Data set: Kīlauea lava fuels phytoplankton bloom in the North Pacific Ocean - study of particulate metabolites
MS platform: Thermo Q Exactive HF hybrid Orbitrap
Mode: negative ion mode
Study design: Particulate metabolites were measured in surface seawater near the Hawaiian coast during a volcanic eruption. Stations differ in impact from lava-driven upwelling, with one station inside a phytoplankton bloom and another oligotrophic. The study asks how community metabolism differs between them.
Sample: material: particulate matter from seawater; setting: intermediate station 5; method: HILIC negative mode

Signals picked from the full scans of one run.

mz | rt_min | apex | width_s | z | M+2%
352.1464 | 12.51 | 4.8e5 | 9 | - | -
94.9560 | 12.51 | 3.9e5 | 60 | - | -
102.9877 | 12.66 | 7.4e5 | 34 | - | -
132.0293 | 12.66 | 3.8e5 | 8 | - | -
106.0400 | 12.73 | 6.6e5 | 4 | - | -
75.9934 | 12.76 | 1.1e6 | 195 | - | -
60.9831 | 12.76 | 6.0e5 | 14 | - | -
106.0400 | 12.89 | 1.1e6 | 6 | - | -
83.0239 | 12.89 | 3.6e5 | 4 | - | -
61.0007 | 12.92 | 6.1e5 | 51 | - | -
96.9687 | 12.95 | 1.0e6 | 57 | - | -
133.9842 | 12.95 | 5.7e5 | 121 | - | -
106.0400 | 13.00 | 6.4e5 | 5 | - | -
60.9830 | 13.03 | 4.8e5 | 7 | - | -
348.8701 | 13.06 | 6.4e5 | 205 | - | -
61.0013 | 13.06 | 4.1e5 | 7 | - | -
121.0435 | 13.09 | 7.0e6 | 7 | 1 | 1
117.0184 | 13.09 | 1.3e6 | 7 | 1 | -
123.9011 | 13.09 | 9.7e5 | 65 | - | -
60.9831 | 13.09 | 6.5e5 | 12 | - | -
77.0535 | 13.09 | 6.3e5 | 8 | - | -
134.9810 | 13.11 | 6.0e5 | 103 | - | -
125.8991 | 13.15 | 4.3e5 | 168 | - | -
74.9927 | 13.18 | 7.6e6 | 211 | - | -
106.0400 | 13.18 | 4.6e5 | 5 | - | -
171.0155 | 13.23 | 6.2e5 | 8 | - | -
132.9834 | 13.24 | 2.1e6 | 210 | - | -
61.1147 | 13.40 | 3.7e5 | 15 | - | -
78.9177 | 13.41 | 1.1e6 | 41 | - | -
114.9352 | 13.44 | 3.9e5 | 10 | - | -
60.9831 | 13.46 | 5.8e5 | 19 | - | -
133.9842 | 13.47 | 5.0e5 | 4 | - | -
61.0008 | 13.49 | 4.5e5 | 6 | - | -
106.0400 | 13.50 | 3.9e5 | 5 | - | -
60.9831 | 13.55 | 5.7e5 | 22 | - | -
190.9745 | 13.57 | 5.8e5 | 208 | - | -
123.9011 | 13.63 | 9.3e5 | 19 | - | -
165.0187 | 13.69 | 7.9e5 | 8 | - | -
61.1147 | 13.70 | 4.7e5 | 6 | - | -
106.0400 | 13.72 | 5.9e5 | 4 | - | -
60.8695 | 13.72 | 4.2e5 | 4 | - | -
133.9842 | 13.84 | 5.5e5 | 62 | - | -
133.0134 | 13.87 | 6.5e5 | 11 | - | -
60.9833 | 13.87 | 5.6e5 | 8 | - | -
61.1147 | 13.95 | 4.3e5 | 13 | - | -
60.8695 | 13.95 | 4.1e5 | 15 | - | -
148.9611 | 13.98 | 9.6e5 | 191 | - | -
206.9523 | 13.98 | 3.6e5 | 152 | - | -
60.9822 | 14.04 | 4.5e5 | 10 | - | -
61.0007 | 14.06 | 6.3e5 | 53 | - | -
76.9902 | 14.07 | 1.2e6 | 189 | - | -
135.9442 | 14.07 | 4.0e5 | 90 | - | -
60.9830 | 14.09 | 6.0e5 | 15 | - | -
114.9352 | 14.09 | 4.0e5 | 25 | - | -
125.8992 | 14.12 | 3.7e5 | 44 | - | -
90.9703 | 14.13 | 3.6e6 | 210 | - | -
134.9810 | 14.16 | 5.8e5 | 54 | - | -
60.8695 | 14.21 | 3.6e5 | 10 | - | -
60.9830 | 14.26 | 5.7e5 | 10 | - | -
61.1146 | 14.29 | 4.0e5 | 24 | - | -
60.8695 | 14.29 | 3.7e5 | 7 | - | -
102.9877 | 14.35 | 8.3e5 | 55 | - | -
76.9902 | 14.38 | 1.2e6 | 22 | - | -
367.0367 | 14.46 | 3.6e5 | 15 | - | -
61.0007 | 14.50 | 6.0e5 | 22 | - | -
171.9907 | 14.53 | 3.7e6 | 4 | - | -
154.9053 | 14.55 | 5.2e5 | 4 | - | -
227.7573 | 14.56 | 4.3e5 | 7 | - | -
532.7693 | 14.59 | 3.0e6 | 17 | - | -
140.9765 | 14.59 | 2.1e6 | 6 | - | -
332.8379 | 14.59 | 2.0e6 | 23 | - | -
318.8572 | 14.59 | 1.5e6 | 22 | - | -
95.9511 | 14.59 | 8.7e5 | 13 | - | -
414.8288 | 14.59 | 6.7e5 | 13 | - | -
60.9832 | 14.59 | 6.3e5 | 18 | - | -
198.9186 | 14.59 | 6.1e5 | 17 | - | -
96.9589 | 14.61 | 2.0e9 | 23 | 1 | 5
194.9271 | 14.61 | 3.1e8 | 23 | 1 | 9
314.8649 | 14.61 | 6.5e7 | 23 | 1 | 24
79.9562 | 14.61 | 1.6e7 | 20 | - | -
330.8424 | 14.61 | 1.4e7 | 23 | - | -
195.9266 | 14.61 | 5.2e6 | 23 | - | -
96.7134 | 14.61 | 1.8e6 | 8 | - | -
95.9832 | 14.61 | 1.8e6 | 5 | - | -
412.8324 | 14.61 | 1.7e6 | 17 | - | -
334.8351 | 14.61 | 6.2e5 | 6 | - | -
510.7999 | 14.61 | 5.5e5 | 13 | - | -
254.8946 | 14.61 | 4.2e5 | 28 | - | -
97.9583 | 14.62 | 1.6e7 | 23 | - | -
534.7664 | 14.62 | 1.6e6 | 18 | 1 | -
292.8954 | 14.62 | 1.3e6 | 11 | - | -
111.9462 | 14.62 | 7.1e5 | 9 | - | -
550.7440 | 14.62 | 5.5e5 | 17 | - | -
114.9352 | 14.62 | 5.5e5 | 47 | - | -
560.8769 | 14.62 | 5.3e5 | 21 | - | -
435.8019 | 14.62 | 4.9e5 | 29 | - | -
176.9164 | 14.64 | 4.7e6 | 21 | - | -
96.9763 | 14.64 | 2.4e6 | 23 | - | -
81.9520 | 14.64 | 1.1e6 | 20 | - | -
100.9589 | 14.64 | 7.3e5 | 23 | - | -
198.9271 | 14.64 | 5.8e5 | 21 | - | -
96.9952 | 14.64 | 4.8e5 | 12 | - | -
317.8611 | 14.65 | 1.6e6 | 23 | - | -
548.7468 | 14.65 | 1.2e6 | 22 | - | -
96.8883 | 14.65 | 8.1e5 | 14 | - | -
96.9087 | 14.65 | 6.6e5 | 7 | - | -
196.9308 | 14.67 | 5.4e6 | 23 | - | -
213.0728 | 14.67 | 4.1e5 | 17 | - | -
625.7937 | 14.67 | 3.8e5 | 13 | - | -
533.7699 | 14.68 | 9.6e5 | 15 | - | -
96.9218 | 14.68 | 5.7e5 | 18 | - | -
216.9091 | 14.70 | 1.7e6 | 30 | - | -
227.7534 | 14.70 | 5.7e5 | 12 | - | -
97.9651 | 14.70 | 4.3e5 | 7 | - | -
97.0290 | 14.71 | 7.6e5 | 23 | - | -
97.0092 | 14.71 | 5.0e5 | 23 | - | -
178.9123 | 14.73 | 5.1e5 | 21 | - | -
331.8419 | 14.73 | 3.6e5 | 12 | - | -
255.2334 | 14.76 | 6.2e5 | 313 | - | -
316.8714 | 14.76 | 4.6e5 | 15 | - | -
195.6297 | 14.76 | 3.7e5 | 21 | - | -
96.7137 | 14.77 | 2.0e6 | 8 | - | -
97.2051 | 14.77 | 1.9e6 | 8 | - | -
96.8894 | 14.77 | 4.4e5 | 7 | - | -
61.1147 | 14.77 | 4.4e5 | 52 | - | -
60.8695 | 14.77 | 4.3e5 | 12 | - | -
434.8012 | 14.80 | 1.1e6 | 33 | - | -
236.8837 | 14.80 | 7.3e5 | 36 | - | -
96.9967 | 14.83 | 4.2e5 | 6 | - | -
96.8699 | 14.87 | 6.1e5 | 27 | - | -
218.8938 | 14.88 | 1.6e6 | 38 | - | -
262.9027 | 14.90 | 7.9e5 | 25 | - | -
336.8344 | 14.91 | 6.9e5 | 23 | - | -
125.8990 | 14.91 | 4.5e5 | 20 | - | -
227.7566 | 14.91 | 4.0e5 | 10 | - | -
62.9961 | 14.93 | 4.6e6 | 256 | - | -
60.9830 | 14.94 | 6.8e5 | 21 | - | -
436.7984 | 14.94 | 4.7e5 | 25 | - | -
216.8967 | 14.96 | 8.4e6 | 38 | 1 | -
232.8744 | 14.96 | 2.4e6 | 37 | - | -
138.9370 | 14.96 | 1.1e6 | 37 | - | -
60.8695 | 14.96 | 5.0e5 | 17 | - | -
156.9027 | 14.97 | 4.2e5 | 19 | - | -
252.8738 | 14.99 | 3.7e5 | 26 | - | -
60.9919 | 15.00 | 4.2e8 | 625 | 1 | -
106.0399 | 15.00 | 1.7e6 | 4 | - | -
107.0351 | 15.00 | 6.2e5 | 5 | - | -
61.0006 | 15.03 | 7.3e5 | 38 | - | -
76.9689 | 15.03 | 4.2e5 | 114 | - | -
164.9344 | 15.05 | 1.1e6 | 30 | - | -
256.8771 | 15.05 | 5.5e5 | 19 | - | -
61.9952 | 15.06 | 6.1e6 | 423 | - | -
152.9168 | 15.06 | 2.7e6 | 39 | - | -
154.9054 | 15.06 | 6.2e5 | 24 | - | -
118.9410 | 15.09 | 4.5e5 | 32 | - | -
272.8550 | 15.09 | 3.7e5 | 25 | - | -
136.9392 | 15.11 | 1.0e7 | 47 | 1 | -
103.9979 | 15.12 | 4.7e5 | 32 | - | -
60.0080 | 15.14 | 1.3e6 | 110 | - | -
123.9011 | 15.15 | 1.0e6 | 112 | - | -
125.8991 | 15.17 | 4.2e5 | 46 | - | -
337.9066 | 15.18 | 1.2e6 | 210 | - | -
346.8724 | 15.21 | 5.9e5 | 37 | - | -
60.8695 | 15.23 | 3.9e5 | 8 | - | -
210.9080 | 15.24 | 3.8e5 | 36 | - | -
174.9368 | 15.26 | 1.7e6 | 50 | - | -
60.9832 | 15.26 | 6.0e5 | 5 | - | -
106.0400 | 15.28 | 4.9e5 | 4 | - | -
114.9352 | 15.29 | 3.8e5 | 7 | - | -
60.9830 | 15.36 | 5.5e5 | 5 | - | -
249.9769 | 15.40 | 4.7e5 | 246 | - | -
96.9686 | 15.40 | 3.8e5 | 62 | - | -
80.9640 | 15.42 | 6.3e5 | 16 | - | -
114.9352 | 15.48 | 3.9e5 | 6 | - | -
194.9306 | 15.60 | 3.9e5 | 44 | - | -
61.0006 | 15.63 | 6.6e5 | 53 | - | -
106.0400 | 15.68 | 9.0e5 | 5 | - | -
132.9834 | 15.69 | 1.4e6 | 33 | - | -
98.9548 | 15.76 | 1.1e6 | 18 | - | -
106.0400 | 15.83 | 8.1e5 | 5 | - | -
107.0353 | 15.83 | 4.0e5 | 6 | - | -
60.9829 | 15.88 | 6.2e5 | 19 | - | -
61.1147 | 15.88 | 3.9e5 | 28 | - | -
60.8695 | 15.88 | 3.7e5 | 15 | - | -
237.8714 | 15.89 | 3.8e5 | 24 | - | -
240.8710 | 15.96 | 4.7e5 | 26 | - | -
60.9831 | 16.03 | 6.2e5 | 10 | - | -
106.0400 | 16.08 | 1.2e6 | 4 | - | -
109.0397 | 16.08 | 3.9e5 | 10 | - | -
83.0239 | 16.08 | 3.6e5 | 7 | - | -
132.9834 | 16.11 | 1.6e6 | 25 | - | -
194.9055 | 16.12 | 6.6e5 | 66 | - | -
61.0007 | 16.14 | 6.5e5 | 34 | - | -
60.9830 | 16.19 | 7.1e5 | 8 | - | -
62.9961 | 16.32 | 4.3e6 | 69 | - | -
60.9831 | 16.39 | 6.8e5 | 12 | - | -
61.1146 | 16.40 | 4.2e5 | 17 | - | -
106.0400 | 16.43 | 4.6e5 | 5 | - | -
75.9934 | 16.48 | 1.1e6 | 347 | - | -
106.0400 | 16.52 | 1.2e6 | 6 | - | -
107.0353 | 16.52 | 6.1e5 | 7 | - | -
60.9834 | 16.52 | 6.1e5 | 11 | - | -
83.0239 | 16.52 | 4.4e5 | 4 | - | -
109.0397 | 16.52 | 4.4e5 | 5 | - | -
60.8695 | 16.52 | 4.0e5 | 31 | - | -
60.8695 | 16.60 | 3.6e5 | 10 | - | -
60.9830 | 16.62 | 6.4e5 | 6 | - | -
99.9247 | 16.71 | 3.7e5 | 68 | - | -
116.9275 | 16.73 | 4.7e6 | 65 | - | -
117.9277 | 16.76 | 6.3e5 | 62 | - | -
60.9829 | 16.85 | 6.0e5 | 7 | - | -
61.0006 | 16.94 | 6.3e5 | 26 | - | -
339.9047 | 16.99 | 5.5e5 | 164 | - | -
60.9832 | 17.00 | 6.2e5 | 6 | - | -
94.9795 | 17.02 | 1.4e6 | 8 | - | -
135.9442 | 17.02 | 1.0e6 | 35 | - | -
61.1147 | 17.05 | 4.7e5 | 7 | - | -
60.8695 | 17.05 | 4.3e5 | 8 | - | -
102.9877 | 17.06 | 9.7e5 | 149 | - | -
346.8724 | 17.08 | 3.7e5 | 23 | - | -
106.0400 | 17.11 | 6.7e5 | 4 | - | -
107.0353 | 17.11 | 4.0e5 | 7 | - | -
114.9353 | 17.16 | 4.3e5 | 73 | - | -
61.1147 | 17.25 | 5.0e5 | 21 | - | -
209.0089 | 17.32 | 3.9e5 | 11 | - | -
60.0080 | 17.39 | 1.3e6 | 109 | - | -
80.9640 | 17.39 | 6.9e5 | 29 | - | -
60.8695 | 17.40 | 4.2e5 | 21 | - | -
114.9352 | 17.40 | 4.1e5 | 112 | - | -
106.0400 | 17.42 | 1.6e6 | 5 | - | -
117.9277 | 17.42 | 1.1e6 | 13 | 1 | -
107.0353 | 17.42 | 6.6e5 | 6 | - | -
83.0239 | 17.42 | 5.1e5 | 4 | - | -
109.0397 | 17.42 | 4.8e5 | 3 | - | -
114.9330 | 17.42 | 4.8e5 | 11 | - | -
116.9275 | 17.43 | 9.7e6 | 14 | - | -
134.8938 | 17.43 | 3.9e5 | 11 | - | -
94.9795 | 17.45 | 1.4e6 | 21 | - | -
194.9055 | 17.45 | 1.2e6 | 13 | - | -
99.9247 | 17.46 | 5.6e5 | 16 | - | -
94.9795 | 17.57 | 1.5e6 | 106 | - | -
61.1146 | 17.57 | 4.2e5 | 6 | - | -
61.1146 | 17.60 | 3.7e5 | 11 | - | -
60.9831 | 17.62 | 6.2e5 | 11 | - | -
106.0400 | 17.63 | 1.5e6 | 4 | - | -
107.0353 | 17.63 | 8.0e5 | 4 | - | -
109.0397 | 17.63 | 4.2e5 | 5 | - | -
60.8695 | 17.65 | 4.0e5 | 15 | - | -
107.0353 | 17.71 | 5.3e5 | 7 | - | -
190.9745 | 17.75 | 4.9e5 | 331 | - | -
106.0400 | 17.77 | 9.8e5 | 4 | - | -
61.0013 | 17.82 | 3.8e5 | 7 | - | -
60.9831 | 17.83 | 6.5e5 | 13 | - | -
134.9810 | 17.91 | 5.4e5 | 270 | - | -
60.9830 | 17.92 | 6.6e5 | 10 | - | -
61.0169 | 17.92 | 4.3e5 | 6 | - | -
96.9590 | 17.94 | 1.4e6 | 22 | - | -
61.1147 | 17.94 | 4.0e5 | 8 | - | -
74.9926 | 17.98 | 7.2e6 | 386 | - | -
102.9876 | 17.98 | 9.4e5 | 72 | - | -
61.1147 | 18.02 | 4.2e5 | 19 | - | -
60.9827 | 18.08 | 5.0e5 | 7 | - | -
76.9902 | 18.11 | 1.2e6 | 311 | - | -
61.0006 | 18.15 | 6.5e5 | 39 | - | -
60.9831 | 18.18 | 6.3e5 | 5 | - | -
60.8695 | 18.21 | 3.6e5 | 11 | - | -
106.0400 | 18.23 | 8.0e5 | 8 | - | -
107.0352 | 18.23 | 4.4e5 | 8 | - | -
61.0008 | 18.34 | 7.0e5 | 17 | - | -
96.9590 | 18.35 | 9.9e5 | 16 | - | -
106.0400 | 18.38 | 7.2e5 | 5 | - | -
107.0353 | 18.38 | 3.7e5 | 5 | - | -
62.9961 | 18.41 | 4.3e6 | 119 | - | -
61.1145 | 18.43 | 4.4e5 | 4 | - | -
60.8695 | 18.46 | 3.9e5 | 16 | - | -
60.9831 | 18.60 | 6.6e5 | 31 | - | -
132.9834 | 18.61 | 1.8e6 | 160 | - | -
106.0400 | 18.66 | 8.0e5 | 5 | - | -
61.1147 | 18.71 | 4.8e5 | 17 | - | -
60.8695 | 18.72 | 4.5e5 | 6 | - | -
61.1147 | 18.75 | 3.7e5 | 8 | - | -
106.0400 | 18.83 | 1.1e6 | 7 | - | -
107.0353 | 18.87 | 4.7e5 | 6 | - | -
62.9961 | 18.91 | 4.2e6 | 29 | - | -
238.8919 | 18.91 | 9.3e5 | 12 | - | -
132.9834 | 19.01 | 1.7e6 | 17 | - | -
61.0010 | 19.07 | 5.1e5 | 13 | - | -
60.9831 | 19.11 | 6.8e5 | 10 | - | -
61.0169 | 19.14 | 3.7e5 | 11 | - | -
132.9834 | 19.17 | 1.7e6 | 14 | - | -
107.0353 | 19.17 | 5.1e5 | 12 | - | -
135.9442 | 19.21 | 8.8e5 | 121 | - | -
61.0006 | 19.26 | 7.3e5 | 70 | - | -
94.9795 | 19.27 | 1.2e6 | 4 | - | -
114.9352 | 19.30 | 4.3e5 | 7 | - | -
60.9830 | 19.35 | 7.1e5 | 23 | - | -
60.8695 | 19.35 | 4.8e5 | 8 | - | -
62.9961 | 19.37 | 4.3e6 | 88 | - | -
61.1146 | 19.37 | 5.0e5 | 9 | - | -
94.9795 | 19.38 | 1.3e6 | 11 | - | -
132.9834 | 19.41 | 1.7e6 | 41 | - | -
106.0400 | 19.41 | 1.5e6 | 4 | - | -
107.0353 | 19.41 | 6.6e5 | 11 | - | -
65.0132 | 19.41 | 3.6e5 | 6 | - | -
133.9842 | 19.43 | 5.1e5 | 375 | - | -
61.1146 | 19.47 | 4.2e5 | 6 | - | -
106.0400 | 19.49 | 1.4e6 | 4 | - | -
109.0397 | 19.49 | 5.0e5 | 6 | - | -
60.8694 | 19.49 | 4.1e5 | 9 | - | -
135.9442 | 19.52 | 1.0e6 | 40 | - | -
94.9795 | 19.53 | 1.2e6 | 5 | - | -
61.1146 | 19.60 | 3.8e5 | 7 | - | -
61.1146 | 19.67 | 3.9e5 | 5 | - | -
106.0400 | 19.70 | 1.8e6 | 6 | 1 | -
107.0352 | 19.70 | 7.7e5 | 6 | - | -
83.0239 | 19.70 | 5.9e5 | 5 | - | -
109.0397 | 19.70 | 5.6e5 | 6 | - | -
145.0512 | 19.70 | 4.4e5 | 6 | - | -
60.9831 | 19.81 | 6.6e5 | 10 | - | -
114.9352 | 19.81 | 4.3e5 | 26 | - | -
109.0397 | 19.84 | 4.7e5 | 7 | - | -
61.0010 | 19.86 | 5.6e5 | 10 | - | -
61.1147 | 19.87 | 4.7e5 | 6 | - | -
60.8694 | 19.87 | 4.1e5 | 6 | - | -
94.9795 | 19.90 | 1.3e6 | 55 | - | -
61.1146 | 19.98 | 4.5e5 | 6 | - | -
60.8695 | 19.98 | 3.9e5 | 6 | - | -
60.9831 | 20.04 | 6.3e5 | 23 | - | -
106.0400 | 20.10 | 1.6e6 | 4 | - | -
107.0353 | 20.10 | 7.4e5 | 6 | - | -
83.0239 | 20.10 | 6.3e5 | 6 | - | -
109.0397 | 20.10 | 4.5e5 | 17 | - | -
145.0512 | 20.10 | 3.8e5 | 14 | - | -
61.1146 | 20.12 | 4.5e5 | 10 | - | -
206.9522 | 20.12 | 4.3e5 | 306 | - | -
60.0080 | 20.18 | 1.2e6 | 194 | - | -
114.9351 | 20.21 | 3.8e5 | 4 | - | -
132.9834 | 20.24 | 1.8e6 | 91 | - | -
102.9876 | 20.24 | 1.1e6 | 94 | - | -
60.8694 | 20.24 | 4.1e5 | 12 | - | -
114.9352 | 20.29 | 3.9e5 | 10 | - | -
60.9830 | 20.30 | 6.7e5 | 17 | - | -
106.0400 | 20.32 | 1.1e6 | 4 | - | -
107.0352 | 20.32 | 5.4e5 | 5 | - | -
61.0010 | 20.33 | 5.2e5 | 11 | - | -
61.1146 | 20.47 | 3.8e5 | 11 | - | -
106.0400 | 20.55 | 1.2e6 | 6 | - | -
60.9830 | 20.55 | 6.8e5 | 22 | - | -
61.1146 | 20.61 | 4.2e5 | 9 | - | -
114.9352 | 20.61 | 4.1e5 | 14 | - | -
60.8695 | 20.61 | 3.8e5 | 16 | - | -
61.0170 | 20.67 | 4.3e5 | 8 | - | -
106.0400 | 20.70 | 2.3e6 | 4 | - | -
107.0353 | 20.70 | 9.9e5 | 4 | - | -
109.0397 | 20.70 | 6.5e5 | 4 | - | -
132.0558 | 20.70 | 3.8e5 | 4 | - | -
114.9351 | 20.72 | 3.9e5 | 6 | - | -
106.0400 | 20.77 | 1.7e6 | 4 | - | -
83.0239 | 20.77 | 7.6e5 | 4 | - | -
68.0129 | 20.77 | 4.0e5 | 8 | - | -
65.0132 | 20.77 | 3.8e5 | 8 | - | -
145.0512 | 20.77 | 3.6e5 | 13 | - | -
114.9352 | 20.78 | 3.6e5 | 12 | - | -
62.9961 | 20.80 | 4.4e6 | 65 | - | -
94.9795 | 20.84 | 1.2e6 | 63 | - | -
60.9831 | 20.89 | 6.4e5 | 15 | - | -
107.0352 | 20.95 | 5.5e5 | 8 | - | -
75.9934 | 20.98 | 1.0e6 | 38 | - | -
148.9611 | 21.00 | 1.1e6 | 361 | - | -
60.9831 | 21.00 | 6.2e5 | 11 | - | -
61.1146 | 21.03 | 4.5e5 | 29 | - | -
60.8695 | 21.03 | 4.0e5 | 9 | - | -
134.9810 | 21.04 | 5.3e5 | 106 | - | -
61.0169 | 21.04 | 3.8e5 | 11 | - | -
102.9876 | 21.09 | 1.1e6 | 63 | - | -
114.9352 | 21.09 | 3.9e5 | 14 | - | -
76.9902 | 21.10 | 1.2e6 | 70 | - | -
60.9827 | 21.13 | 6.4e5 | 4 | - | -
90.9702 | 21.15 | 4.7e6 | 382 | - | -
106.0400 | 21.19 | 1.7e6 | 6 | - | -
109.0397 | 21.19 | 6.9e5 | 7 | - | -
145.0512 | 21.19 | 3.6e5 | 6 | - | -
132.0558 | 21.21 | 3.6e5 | 8 | - | -
107.0352 | 21.23 | 9.3e5 | 8 | - | -
61.1147 | 21.29 | 5.2e5 | 12 | - | -
60.8696 | 21.29 | 4.7e5 | 10 | - | -
60.8694 | 21.44 | 3.6e5 | 5 | - | -
106.0400 | 21.53 | 2.8e7 | 4 | 1 | 2
107.0352 | 21.53 | 1.3e7 | 3 | 1 | -
90.0086 | 21.53 | 6.5e6 | 5 | - | -
131.0354 | 21.53 | 4.3e6 | 5 | - | -
148.0508 | 21.53 | 4.2e6 | 4 | - | -
145.0511 | 21.53 | 3.6e6 | 5 | - | -
105.0447 | 21.53 | 3.3e6 | 3 | - | -
124.0506 | 21.53 | 3.1e6 | 5 | - | -
132.0558 | 21.53 | 3.0e6 | 4 | - | -
118.0401 | 21.53 | 2.9e6 | 5 | - | -
120.0557 | 21.53 | 2.7e6 | 4 | - | -
163.0619 | 21.53 | 2.6e6 | 3 | - | -
130.0401 | 21.53 | 2.3e6 | 5 | - | -
